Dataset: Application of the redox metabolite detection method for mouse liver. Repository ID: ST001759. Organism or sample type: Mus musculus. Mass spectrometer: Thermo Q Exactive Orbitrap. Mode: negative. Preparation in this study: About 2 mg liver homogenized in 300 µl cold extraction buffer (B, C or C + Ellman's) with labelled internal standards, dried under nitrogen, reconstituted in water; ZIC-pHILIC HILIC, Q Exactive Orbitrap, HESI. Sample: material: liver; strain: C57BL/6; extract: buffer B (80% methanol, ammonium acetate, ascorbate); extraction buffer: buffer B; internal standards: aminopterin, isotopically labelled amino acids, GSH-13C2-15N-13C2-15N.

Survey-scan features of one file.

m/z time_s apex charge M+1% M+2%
121.030 990 2.8e5 1 8 -
90.971 990 2.4e5 - - -
135.971 1008 3.6e5 - - -
94.993 1009 2.2e5 - - -
94.981 1012 1.7e6 - - -
121.030 1012 2.5e5 - - -
162.960 1012 1.4e5 - - -
89.024 1014 3.4e5 - - -
135.971 1020 4.1e5 - - -
394.966 1020 3.2e5 1 17 8
91.022 1026 7.4e5 - - -
89.025 1026 3.5e5 - - -
162.960 1027 1.3e5 - - -
94.993 1033 2.5e5 - - -
91.022 1035 7.0e5 - - -
91.022 1039 7.2e5 1 3 -
135.971 1041 3.4e5 - - -
89.025 1048 3.5e5 - - -
121.030 1048 2.9e5 - - -
90.971 1050 2.2e5 - - -
143.108 1053 4.8e5 - - -
328.925 1054 1.5e5 - - -
89.024 1065 3.1e5 - - -
91.022 1076 7.0e5 - - -
135.971 1077 7.7e5 - - -
394.966 1077 3.9e5 1 17 9
89.025 1077 3.7e5 - - -
121.030 1077 2.5e5 - - -
100.986 1077 2.4e5 - - -
116.960 1077 1.6e5 - - -
175.025 1077 1.4e5 - - -
94.993 1079 2.8e5 - - -
91.022 1082 7.3e5 - - -
94.993 1088 3.1e5 - - -
121.030 1088 2.7e5 - - -
394.966 1094 3.3e5 - - -
135.971 1094 3.1e5 - - -
115.076 1097 2.7e5 - - -
250.948 1097 1.9e5 - - -
162.960 1097 1.4e5 - - -
89.024 1101 3.3e5 - - -
172.970 1106 1.4e5 - - -
254.919 1106 1.4e5 - - -
100.986 1107 2.0e5 - - -
135.971 1109 3.3e5 - - -
143.108 1113 4.8e5 - - -
94.993 1113 3.3e5 - - -
162.960 1115 1.7e5 - - -
394.966 1116 3.9e5 1 14 8
89.024 1116 3.3e5 - - -
91.022 1118 7.0e5 - - -
91.022 1122 7.1e5 1 4 3
135.971 1127 8.1e5 - - -
394.966 1127 5.9e5 1 15 10
135.030 1127 3.1e5 - - -
100.986 1127 3.0e5 - - -
197.987 1127 2.9e5 - - -
175.025 1127 2.0e5 - - -
146.966 1127 2.0e5 - - -
362.993 1127 1.6e5 - - -
275.013 1127 1.4e5 - - -
116.960 1127 1.4e5 - - -
89.025 1130 3.3e5 1 6 -
394.966 1133 8.5e5 1 13 7
143.108 1140 4.3e5 - - -
135.971 1145 3.6e5 - - -
89.025 1146 3.1e5 - - -
135.971 1150 3.5e5 - - -
100.986 1151 3.0e5 - - -
94.993 1162 3.4e5 - - -
91.022 1163 6.6e5 1 2 -
115.076 1163 2.7e5 - - -
100.986 1166 5.3e5 - - -
89.024 1166 3.2e5 - - -
312.914 1181 2.3e5 1 5 -
228.932 1181 9.3e5 1 3 -
400.869 1181 6.9e5 1 6 -
334.897 1181 6.2e5 - - -
140.978 1181 3.4e5 - - -
394.966 1183 1.1e6 1 16 10
100.986 1183 8.6e5 - - -
197.987 1183 7.9e5 1 7 -
175.025 1183 4.9e5 - - -
135.971 1183 4.4e5 - - -
188.939 1183 4.2e5 - - -
122.968 1183 3.6e5 - - -
153.997 1183 2.8e5 - - -
362.993 1183 2.3e5 - - -
275.013 1183 1.9e5 - - -
184.968 1184 1.5e5 - - -
162.960 1186 6.1e5 - - -
89.024 1186 3.3e5 - - -
440.861 1186 2.9e5 1 6 4
347.886 1186 2.6e5 - - -
91.022 1187 6.6e5 - - -
294.904 1187 4.0e5 1 5 -
367.883 1187 2.4e5 - - -
121.030 1187 2.4e5 - - -
546.825 1187 1.3e5 - - -
506.832 1188 1.8e5 1 7 -
206.950 1189 3.1e5 - - -
612.799 1189 1.9e5 1 10 -
281.249 1192 4.0e5 1 25 -
279.233 1192 2.2e5 1 20 -
268.924 1193 1.6e5 - - -
416.842 1201 1.9e5 - - -
94.981 1202 1.4e6 - - -
350.871 1202 1.8e5 - - -
310.878 1204 2.2e5 - - -
94.981 1205 1.3e6 - - -
244.906 1205 3.0e5 1 3 7
394.966 1210 1.1e6 1 15 11
116.960 1210 7.8e5 - - -
197.987 1210 5.7e5 - - -
175.025 1210 5.0e5 - - -
135.971 1210 4.8e5 - - -
204.913 1210 4.2e5 - - -
153.997 1210 2.7e5 - - -
326.852 1210 1.7e5 - - -
91.022 1213 6.6e5 - - -
72.970 1213 2.5e5 - - -
72.970 1219 3.8e5 - - -
138.942 1219 1.8e5 - - -
220.887 1222 5.9e5 - - -
95.986 1222 1.7e5 - - -
94.993 1223 3.3e5 - - -
276.854 1229 2.8e5 - - -
89.024 1231 3.3e5 - - -
100.986 1231 2.1e5 - - -
91.022 1232 6.4e5 - - -
358.800 1235 2.4e5 - - -
198.905 1235 1.7e5 - - -
238.859 1235 1.6e5 - - -
135.971 1237 2.2e5 - - -
95.986 1237 1.7e5 - - -
374.774 1237 1.5e5 - - -
414.766 1238 1.4e5 - - -
72.970 1239 5.4e5 - - -
154.916 1240 1.7e5 - - -
116.960 1242 2.1e6 - - -
236.861 1242 7.0e5 - - -
160.950 1242 6.3e5 1 3 -
292.828 1242 2.4e5 1 3 33
91.022 1243 6.6e5 - - -
72.970 1243 5.3e5 - - -
118.958 1243 1.6e5 - - -
394.966 1246 2.0e5 1 20 -
94.993 1248 3.5e5 - - -
